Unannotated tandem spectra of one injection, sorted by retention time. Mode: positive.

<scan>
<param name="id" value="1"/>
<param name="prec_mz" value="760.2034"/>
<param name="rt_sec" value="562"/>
<mz>223.062 225.045 267.000 281.051 297.080 299.061 341.016 355.068 356.068 371.102 372.103 373.095 445.116 760.201</mz>
<intensity>26 16 15 35 15 28 13 38 15 100 46 15 15 62</intensity>
</scan>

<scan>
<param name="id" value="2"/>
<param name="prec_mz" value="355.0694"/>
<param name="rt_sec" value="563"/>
<mz>119.088 222.053 225.009 285.019 286.004 293.223 338.335 355.068</mz>
<intensity>28 19 19 22 31 33 18 100</intensity>
</scan>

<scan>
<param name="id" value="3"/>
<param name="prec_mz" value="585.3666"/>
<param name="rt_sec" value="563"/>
<mz>109.079 113.079 124.111 235.255 273.189 306.112 341.249 363.196 415.129 474.312 530.376 532.384 582.471 585.361</mz>
<intensity>22 25 24 30 24 19 20 23 31 100 40 26 35 52</intensity>
</scan>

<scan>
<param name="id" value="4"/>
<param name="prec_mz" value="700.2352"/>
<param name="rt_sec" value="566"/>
<mz>223.063 267.001 281.051 297.084 299.062 355.071 371.101 372.100 373.102 374.106 429.088 445.122 446.119 645.371</mz>
<intensity>22 40 77 39 20 65 100 45 20 18 22 40 23 37</intensity>
</scan>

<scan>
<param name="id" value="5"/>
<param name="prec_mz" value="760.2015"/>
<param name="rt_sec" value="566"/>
<mz>223.061 225.057 239.003 257.013 281.048 285.010 298.079 299.065 355.070 356.067 371.101 372.105 373.084 760.202</mz>
<intensity>48 15 27 13 35 15 14 41 100 18 64 34 22 55</intensity>
</scan>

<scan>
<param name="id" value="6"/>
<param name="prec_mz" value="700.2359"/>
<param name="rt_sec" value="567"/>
<mz>225.049 255.995 299.075 313.113 355.070 371.098 372.096 376.405 445.114 446.125 507.280 645.373 649.431 700.246</mz>
<intensity>20 23 36 18 100 51 53 20 32 19 19 73 22 24</intensity>
</scan>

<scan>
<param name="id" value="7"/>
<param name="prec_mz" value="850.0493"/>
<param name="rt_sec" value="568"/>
<mz>127.086 223.065 291.123 298.971 348.969 523.953 534.985 543.957 563.934 584.962 669.940 808.002 809.002 850.048</mz>
<intensity>8 7 6 7 7 7 8 7 7 7 7 100 13 35</intensity>
</scan>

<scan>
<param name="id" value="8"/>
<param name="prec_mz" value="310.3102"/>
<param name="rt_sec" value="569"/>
<mz>85.103 163.114 179.111 197.135 256.977 268.299 291.153 308.696 310.306</mz>
<intensity>25 22 29 23 24 31 12 5 100</intensity>
</scan>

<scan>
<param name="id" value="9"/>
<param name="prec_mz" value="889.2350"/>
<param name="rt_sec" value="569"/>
<mz>221.084 239.095 281.055 285.010 295.099 299.066 355.068 356.069 359.030 429.089 430.087 431.082 432.089 503.109</mz>
<intensity>13 16 17 9 9 13 47 22 14 100 24 23 14 18</intensity>
</scan>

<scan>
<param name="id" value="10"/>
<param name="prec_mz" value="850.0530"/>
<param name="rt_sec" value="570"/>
<mz>216.953 246.922 257.002 328.973 339.951 343.919 345.183 389.248 635.513 784.997 808.005 809.013 832.544 850.045</mz>
<intensity>10 11 8 8 8 8 12 10 8 9 100 18 10 35</intensity>
</scan>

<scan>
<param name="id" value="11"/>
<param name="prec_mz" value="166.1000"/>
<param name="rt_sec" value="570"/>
<mz>110.074 124.073 124.087 125.081 147.088</mz>
<intensity>31 100 65 70 49</intensity>
</scan>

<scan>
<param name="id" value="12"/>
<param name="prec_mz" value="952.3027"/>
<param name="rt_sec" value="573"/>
<mz>239.000 277.214 285.014 355.070 431.107 445.120 491.045 503.110 565.093 638.073 654.152 938.288 949.667 952.291</mz>
<intensity>18 31 21 39 19 29 19 25 20 20 19 25 30 100</intensity>
</scan>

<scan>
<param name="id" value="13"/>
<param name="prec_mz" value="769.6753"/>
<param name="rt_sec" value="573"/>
<mz>164.985 165.983 166.986 179.003 179.998 194.992 195.979 197.001 210.989 214.990 229.003 266.039 281.102 769.671</mz>
<intensity>23 7 5 37 8 14 5 8 10 6 6 5 7 100</intensity>
</scan>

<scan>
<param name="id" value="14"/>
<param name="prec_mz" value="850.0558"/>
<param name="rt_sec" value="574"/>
<mz>298.961 300.917 319.929 337.945 518.345 523.960 543.969 639.356 654.318 655.963 807.996 809.002 812.600 850.045</mz>
<intensity>12 10 11 8 12 8 10 10 10 12 100 30 8 51</intensity>
</scan>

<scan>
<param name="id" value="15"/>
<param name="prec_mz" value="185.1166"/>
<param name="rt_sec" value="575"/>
<mz>185.112</mz>
<intensity>100</intensity>
</scan>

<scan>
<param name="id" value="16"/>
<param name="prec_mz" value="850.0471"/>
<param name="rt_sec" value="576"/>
<mz>245.935 281.058 314.209 635.972 655.952 661.446 675.981 695.972 773.064 807.899 807.997 808.998 846.670 850.051</mz>
<intensity>10 9 9 11 11 11 9 9 9 18 100 21 12 22</intensity>
</scan>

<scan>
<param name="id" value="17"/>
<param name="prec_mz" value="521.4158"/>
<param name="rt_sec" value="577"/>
<mz>137.131 149.128 283.032 299.069 318.239 355.436 359.018 424.116 505.129 510.799 515.739 518.157 519.461 521.417</mz>
<intensity>7 6 2 7 5 1 3 5 4 4 1 2 2 100</intensity>
</scan>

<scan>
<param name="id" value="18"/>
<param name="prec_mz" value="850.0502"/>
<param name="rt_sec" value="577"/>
<mz>223.055 224.945 283.269 297.936 299.070 332.882 339.938 370.959 523.949 543.968 808.003 809.011 830.778 850.057</mz>
<intensity>11 10 10 10 9 13 10 11 12 17 100 33 12 32</intensity>
</scan>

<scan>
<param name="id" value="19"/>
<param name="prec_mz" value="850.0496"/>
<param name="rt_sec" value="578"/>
<mz>297.930 319.942 373.094 436.939 522.861 598.297 624.034 655.955 675.975 678.488 693.996 807.993 809.025 850.041</mz>
<intensity>7 18 9 17 11 6 7 7 20 7 13 100 25 20</intensity>
</scan>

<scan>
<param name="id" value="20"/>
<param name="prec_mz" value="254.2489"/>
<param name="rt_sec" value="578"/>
<mz>212.235 216.148 230.040 240.137 254.250</mz>
<intensity>20 12 19 18 100</intensity>
</scan>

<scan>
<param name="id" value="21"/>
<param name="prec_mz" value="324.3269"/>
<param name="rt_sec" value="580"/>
<mz>111.114 324.324</mz>
<intensity>44 100</intensity>
</scan>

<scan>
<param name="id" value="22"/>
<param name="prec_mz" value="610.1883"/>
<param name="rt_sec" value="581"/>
<mz>221.091 223.945 239.093 248.989 281.052 282.054 299.059 326.965 355.067 356.070 400.980 401.991 566.571 610.185</mz>
<intensity>9 9 25 19 24 25 11 16 100 27 15 11 10 90</intensity>
</scan>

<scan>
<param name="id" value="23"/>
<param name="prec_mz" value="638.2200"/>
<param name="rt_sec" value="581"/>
<mz>315.189 341.302 395.301 466.296 635.559 636.146 638.217</mz>
<intensity>13 17 6 7 12 19 100</intensity>
</scan>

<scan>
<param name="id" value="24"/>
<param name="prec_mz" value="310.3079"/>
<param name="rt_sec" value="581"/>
<mz>141.087 268.294 291.201</mz>
<intensity>100 72 94</intensity>
</scan>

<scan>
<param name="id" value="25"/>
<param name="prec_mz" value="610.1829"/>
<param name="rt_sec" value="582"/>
<mz>127.151 239.117 240.097 248.984 281.060 286.011 299.059 301.058 323.004 355.077 357.068 373.085 577.136 610.185</mz>
<intensity>12 15 19 17 20 13 16 12 13 58 35 16 18 100</intensity>
</scan>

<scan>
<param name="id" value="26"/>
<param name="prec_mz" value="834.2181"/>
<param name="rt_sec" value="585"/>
<mz>223.063 267.001 281.049 285.015 297.083 341.019 355.074 356.079 359.038 371.104 372.097 373.093 445.119 834.223</mz>
<intensity>31 42 22 23 39 49 100 26 36 99 28 29 48 90</intensity>
</scan>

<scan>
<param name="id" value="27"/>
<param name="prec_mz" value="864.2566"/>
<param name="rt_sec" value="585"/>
<mz>223.060 267.012 328.964 577.105 679.498 805.675 861.232 862.259 864.244</mz>
<intensity>12 15 18 19 14 8 9 100 70</intensity>
</scan>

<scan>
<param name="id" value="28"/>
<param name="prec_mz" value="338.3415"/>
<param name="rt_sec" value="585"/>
<mz>111.046 185.189 266.818</mz>
<intensity>100 68 27</intensity>
</scan>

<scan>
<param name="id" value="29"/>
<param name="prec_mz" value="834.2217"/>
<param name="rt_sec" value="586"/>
<mz>223.068 225.044 226.062 267.001 268.001 281.051 282.048 285.013 299.063 341.018 355.074 371.104 445.122 834.221</mz>
<intensity>62 24 26 50 39 66 41 28 54 27 100 80 36 80</intensity>
</scan>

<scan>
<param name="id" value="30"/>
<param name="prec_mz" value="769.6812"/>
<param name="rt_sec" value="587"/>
<mz>110.071 164.987 170.030 179.003 194.997 210.987 231.133 249.084 263.085 268.082 418.272 765.518 767.840 769.682</mz>
<intensity>13 10 8 8 15 10 8 9 8 10 8 9 9 100</intensity>
</scan>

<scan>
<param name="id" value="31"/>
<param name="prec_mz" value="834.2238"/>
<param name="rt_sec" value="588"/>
<mz>101.068 167.127 223.060 225.039 266.998 299.063 301.053 341.007 355.072 356.066 359.029 371.103 429.085 495.258</mz>
<intensity>29 26 48 41 43 49 31 26 100 34 40 41 28 27</intensity>
</scan>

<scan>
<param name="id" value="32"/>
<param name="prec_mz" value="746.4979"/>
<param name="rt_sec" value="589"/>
<mz>83.059 87.056 383.146 439.202 495.267 496.276 551.330 552.338 607.392 608.395 663.462 664.456 664.513 665.462</mz>
<intensity>29 9 10 39 35 22 30 11 25 8 100 32 9 10</intensity>
</scan>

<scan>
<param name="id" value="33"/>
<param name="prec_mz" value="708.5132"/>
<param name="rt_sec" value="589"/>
<mz>327.078 383.142 439.202 440.202 495.265 496.267 551.333 552.330 607.394 608.389 663.456 664.456 665.464 708.512</mz>
<intensity>10 21 32 11 54 14 43 21 39 11 65 35 8 100</intensity>
</scan>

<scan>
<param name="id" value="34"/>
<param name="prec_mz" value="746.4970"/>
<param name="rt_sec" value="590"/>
<mz>83.060 84.076 383.146 439.206 440.210 495.265 551.327 552.323 607.393 608.394 663.456 664.461 665.463 746.502</mz>
<intensity>31 12 19 31 10 28 25 12 36 20 100 22 10 8</intensity>
</scan>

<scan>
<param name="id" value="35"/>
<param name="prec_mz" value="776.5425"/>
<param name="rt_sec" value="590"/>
<mz>109.075 110.073 111.090 113.072 114.089 327.078 355.073 439.203 495.266 496.269 551.326 607.398 663.454 664.455</mz>
<intensity>20 22 51 81 33 23 19 23 57 25 47 42 100 48</intensity>
</scan>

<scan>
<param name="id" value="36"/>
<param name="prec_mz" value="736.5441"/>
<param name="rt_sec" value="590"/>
<mz>315.320 343.332 439.214 495.259 496.265 551.330 607.385 663.454 664.456 665.456 732.495 733.484 733.615 736.542</mz>
<intensity>22 14 28 51 28 29 18 41 41 26 22 44 16 100</intensity>
</scan>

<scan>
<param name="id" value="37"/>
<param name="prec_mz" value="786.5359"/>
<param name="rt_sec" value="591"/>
<mz>123.093 124.087 125.083 327.078 383.143 439.198 495.266 496.265 551.322 607.390 663.453 664.454 665.474 786.530</mz>
<intensity>11 100 26 6 7 9 16 6 12 7 45 18 4 6</intensity>
</scan>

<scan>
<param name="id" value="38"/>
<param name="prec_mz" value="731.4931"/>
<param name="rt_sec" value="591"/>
<mz>281.094 439.203 495.260 552.340 607.382 607.443 663.467 663.555 664.453 685.454 686.430 687.438 688.454 731.490</mz>
<intensity>6 12 14 5 10 5 17 5 12 5 13 33 11 100</intensity>
</scan>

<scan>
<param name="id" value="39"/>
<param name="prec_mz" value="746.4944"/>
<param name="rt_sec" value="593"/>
<mz>83.064 224.985 236.997 327.082 439.200 495.263 496.272 551.318 552.321 607.389 663.451 664.387 664.444 665.458</mz>
<intensity>40 35 22 30 35 47 19 20 25 36 100 19 24 34</intensity>
</scan>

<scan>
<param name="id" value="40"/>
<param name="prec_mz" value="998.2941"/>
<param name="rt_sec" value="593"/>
<mz>266.998 281.048 285.006 299.062 341.013 355.067 356.065 371.101 372.107 429.087 431.082 445.119 446.115 519.133</mz>
<intensity>47 60 32 25 33 100 24 62 31 39 32 46 27 22</intensity>
</scan>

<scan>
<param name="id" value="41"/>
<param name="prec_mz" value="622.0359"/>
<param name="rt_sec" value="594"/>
<mz>223.938 225.937 228.908 246.915 307.950 309.947 393.964 455.968 475.987 540.008 541.032 619.455 619.531 622.027</mz>
<intensity>8 12 8 8 7 11 7 7 11 6 14 11 15 100</intensity>
</scan>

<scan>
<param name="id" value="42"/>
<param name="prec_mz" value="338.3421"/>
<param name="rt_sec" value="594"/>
<mz>127.115 321.124 323.094 336.283 338.338</mz>
<intensity>14 6 4 8 100</intensity>
</scan>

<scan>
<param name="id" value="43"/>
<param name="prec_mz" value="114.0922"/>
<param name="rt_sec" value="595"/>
<mz>113.069 114.090</mz>
<intensity>29 100</intensity>
</scan>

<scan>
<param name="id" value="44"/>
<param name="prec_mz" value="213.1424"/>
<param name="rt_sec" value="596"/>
<mz>97.104 127.031 190.011 213.140</mz>
<intensity>10 21 13 100</intensity>
</scan>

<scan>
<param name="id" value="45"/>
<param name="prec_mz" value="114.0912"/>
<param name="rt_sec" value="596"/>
<mz>86.062 114.092</mz>
<intensity>27 100</intensity>
</scan>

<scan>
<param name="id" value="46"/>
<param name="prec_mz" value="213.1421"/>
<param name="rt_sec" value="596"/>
<mz>113.015 113.072 128.103 130.043 148.976 153.176 170.193 195.136 213.141</mz>
<intensity>15 19 12 7 33 12 17 9 100</intensity>
</scan>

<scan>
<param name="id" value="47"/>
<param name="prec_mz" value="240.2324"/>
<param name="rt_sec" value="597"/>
<mz>97.109 100.111 110.033 111.113 169.119 173.020 198.216 219.015 240.230</mz>
<intensity>3 12 3 8 6 9 13 7 100</intensity>
</scan>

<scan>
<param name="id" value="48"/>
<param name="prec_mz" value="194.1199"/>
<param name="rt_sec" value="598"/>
<mz>153.125 165.050</mz>
<intensity>36 100</intensity>
</scan>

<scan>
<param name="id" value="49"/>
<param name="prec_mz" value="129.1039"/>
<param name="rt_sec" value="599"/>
<mz>87.097 99.043 99.966 118.968 119.960 126.965 129.100</mz>
<intensity>81 50 100 62 94 27 62</intensity>
</scan>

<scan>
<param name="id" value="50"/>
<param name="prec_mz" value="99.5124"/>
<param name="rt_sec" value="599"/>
<mz>78.997 79.997 81.068 81.931 87.004 87.108 87.993 89.001 97.009 97.028</mz>
<intensity>40 41 33 26 77 5 42 100 56 49</intensity>
</scan>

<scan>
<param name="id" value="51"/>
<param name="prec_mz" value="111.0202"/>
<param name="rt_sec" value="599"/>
<mz>77.998 78.998 87.003 88.004 89.002 90.008 91.005 96.010 97.010 98.006 99.013 100.013 109.021 111.020</mz>
<intensity>15 15 60 20 12 12 12 11 27 21 60 74 20 100</intensity>
</scan>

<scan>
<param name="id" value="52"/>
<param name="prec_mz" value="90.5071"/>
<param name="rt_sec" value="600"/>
<mz>77.999 78.998 79.998 82.992 83.996 84.943 87.003 88.003 89.000</mz>
<intensity>19 16 17 6 12 5 100 55 25</intensity>
</scan>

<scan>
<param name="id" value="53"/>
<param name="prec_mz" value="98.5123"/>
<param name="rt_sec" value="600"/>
<mz>77.998 86.106 87.004 88.003 89.012 89.938 89.958 90.007 90.966 91.006 95.011 95.083 96.011 97.009</mz>
<intensity>24 2 100 32 9 2 4 12 3 3 5 3 20 43</intensity>
</scan>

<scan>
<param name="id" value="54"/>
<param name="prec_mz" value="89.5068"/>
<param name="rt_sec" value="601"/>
<mz>77.904 77.999 79.000 79.998 82.998 85.947 86.005 87.004 88.004</mz>
<intensity>2 14 3 3 6 2 4 100 22</intensity>
</scan>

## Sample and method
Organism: Homo sapiens
MS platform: maXis
Extract: methanol-water (4:1)
Material: saliva
Dentition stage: Mixed
Clinical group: severe dental caries
Method: C18 reverse phase, ESI positive, maXis
Data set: Children Saliva
